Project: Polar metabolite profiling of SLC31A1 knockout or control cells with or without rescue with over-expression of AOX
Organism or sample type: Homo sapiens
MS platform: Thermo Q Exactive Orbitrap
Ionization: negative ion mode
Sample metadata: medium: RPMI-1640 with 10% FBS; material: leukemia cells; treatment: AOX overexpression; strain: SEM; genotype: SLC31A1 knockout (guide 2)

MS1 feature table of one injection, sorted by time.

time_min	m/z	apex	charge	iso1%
16.48	91.022	4.2e5	-	-
16.51	127.004	4.3e5	-	-
16.51	154.948	2.6e5	-	-
16.53	121.030	3.6e5	-	-
16.58	89.024	6.4e5	-	-
16.58	80.965	5.1e5	-	-
16.69	91.022	4.4e5	-	-
16.69	121.030	3.6e5	-	-
16.71	117.019	3.7e5	-	-
16.84	250.948	1.7e5	-	-
16.87	89.024	5.8e5	-	-
16.87	91.022	4.4e5	1	3
16.87	117.019	4.1e5	-	-
16.87	314.887	9.2e4	-	-
16.89	80.965	5.6e5	-	-
16.89	121.030	3.7e5	-	-
17.02	111.009	5.0e5	-	-
17.05	89.024	5.8e5	1	5
17.08	121.030	3.5e5	-	-
17.15	154.960	1.1e5	-	-
17.18	80.965	5.0e5	-	-
17.20	365.994	6.8e4	-	-
17.21	254.919	1.1e5	-	-
17.25	354.879	6.8e4	1	19
17.28	80.965	5.4e5	-	-
17.31	89.024	5.7e5	-	-
17.36	121.030	3.6e5	-	-
17.41	172.971	1.2e5	-	-
17.41	204.914	8.6e4	-	-
17.47	80.965	4.7e5	-	-
17.49	244.906	9.7e4	-	-
17.49	180.958	8.3e4	-	-
17.52	350.871	6.9e4	-	-
17.57	135.030	1.3e6	-	-
17.57	80.012	2.2e5	-	-
17.60	128.035	8.3e5	-	-
17.60	89.024	6.5e5	-	-
17.60	99.009	4.4e5	-	-
17.60	127.004	4.1e5	-	-
17.60	123.999	1.6e5	-	-
